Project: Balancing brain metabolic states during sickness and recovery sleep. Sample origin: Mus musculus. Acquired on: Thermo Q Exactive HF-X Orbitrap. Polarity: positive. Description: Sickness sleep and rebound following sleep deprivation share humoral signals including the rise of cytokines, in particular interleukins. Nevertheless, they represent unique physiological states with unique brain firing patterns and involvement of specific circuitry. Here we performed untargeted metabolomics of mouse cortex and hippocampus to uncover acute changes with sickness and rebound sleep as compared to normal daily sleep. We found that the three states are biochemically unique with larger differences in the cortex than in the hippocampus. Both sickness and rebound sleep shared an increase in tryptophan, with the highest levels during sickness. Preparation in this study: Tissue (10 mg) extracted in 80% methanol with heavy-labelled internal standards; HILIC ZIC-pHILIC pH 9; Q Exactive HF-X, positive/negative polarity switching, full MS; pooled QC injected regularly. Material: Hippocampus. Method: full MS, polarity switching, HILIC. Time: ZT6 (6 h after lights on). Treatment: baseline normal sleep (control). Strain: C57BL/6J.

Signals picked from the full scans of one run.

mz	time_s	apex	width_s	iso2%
786.5999	87	1.2e7	17	-
758.5685	87	1.0e7	17	-
733.5562	88	6.2e6	17	-
359.3151	89	3.2e7	9	2
341.3046	89	2.8e7	13	-
376.3417	89	2.6e7	10	-
267.2679	89	6.6e6	9	-
284.2944	90	1.5e9	20	2
762.5903	90	1.6e7	17	-
71.0723	90	1.5e7	10	-
301.3210	90	6.3e6	19	-
355.2838	90	6.1e6	18	-
415.2110	91	5.9e8	16	3
119.0855	91	1.1e8	13	-
325.3209	91	4.3e7	23	2
298.2737	91	4.2e7	11	1
281.1382	91	3.3e7	17	-
734.5688	91	2.0e7	17	13
732.5529	91	1.5e7	14	-
107.0854	91	1.3e7	17	-
91.0542	91	1.3e7	17	-
432.2376	92	2.8e8	16	3
567.5817	92	1.3e8	17	7
135.0803	92	3.1e7	16	-
236.1126	92	8.6e6	10	-
256.2632	93	1.3e8	17	1
539.5504	93	2.2e7	13	7
71.0729	93	1.3e7	12	-
284.3349	93	6.3e6	19	-
282.2791	94	3.1e7	17	28
192.1148	94	1.6e7	12	28
731.6057	94	8.3e6	18	14
729.5895	97	8.2e6	17	-
228.1956	97	8.1e6	11	-
526.2923	98	9.3e6	13	6
188.1644	98	7.2e6	9	-
174.1488	99	1.9e7	3	-
284.3041	99	6.5e6	11	-
212.0949	101	1.2e7	4	-
302.1958	102	1.9e7	7	-
426.3572	102	1.0e7	10	-
174.1488	103	1.0e8	10	-
359.2172	103	8.8e6	7	-
524.3707	104	4.2e7	9	5
400.3417	104	1.3e7	9	-
544.3392	104	9.9e6	9	-
172.1331	104	8.4e6	10	-
522.3549	106	5.2e7	8	-
496.3392	107	1.9e8	7	4
216.1957	108	7.3e7	4	-
124.0869	108	2.3e7	8	2
372.3103	108	1.4e7	6	-
239.1487	108	1.3e7	4	-
239.1389	108	8.3e6	6	-
256.1752	108	6.9e6	4	-
192.1594	109	5.2e8	4	-
220.1179	109	5.0e7	3	-
266.1513	109	4.1e7	3	-
128.1069	109	2.0e7	6	-
247.1663	109	1.2e7	4	-
132.1019	109	6.9e6	4	-
195.1226	109	6.2e6	4	-
125.0709	110	2.6e7	4	-
104.0705	110	2.4e7	3	-
181.0259	111	3.4e7	45	-
190.1073	111	3.1e7	6	-
198.0524	111	1.5e7	17	-
171.1127	112	3.0e7	9	-
194.0844	112	2.1e7	16	4
114.0913	112	9.4e6	47	-
212.0949	113	2.0e8	16	4
104.0705	113	3.5e7	12	1
118.0862	113	1.5e7	11	-
123.0552	115	2.1e7	3	-
104.0705	127	1.7e7	7	-
198.0525	129	1.1e7	6	-
118.0861	129	6.8e6	8	-
123.0551	134	1.8e8	4	-
198.0525	134	1.1e7	4	-
144.9821	134	8.0e6	16	45
123.0552	137	1.9e8	8	-
104.0705	137	8.1e6	16	-
198.0526	139	1.4e7	19	-
123.0552	146	1.3e8	6	-
123.0553	149	1.4e8	4	-
128.1070	149	1.1e7	9	-
124.0869	154	1.1e7	8	-
246.2062	156	9.1e6	29	-
123.0552	158	1.8e8	11	-
203.1834	159	1.2e7	18	-
114.0913	159	1.0e7	35	-
83.0603	159	9.7e6	9	-
98.0713	159	7.0e6	8	-
124.0868	164	3.0e7	4	-
123.0552	165	2.0e8	8	-
114.0913	167	1.0e7	22	-
98.0713	172	1.1e7	8	-
83.0603	173	1.5e7	8	-
99.0553	173	6.3e6	10	-
102.0913	174	6.9e6	7	-
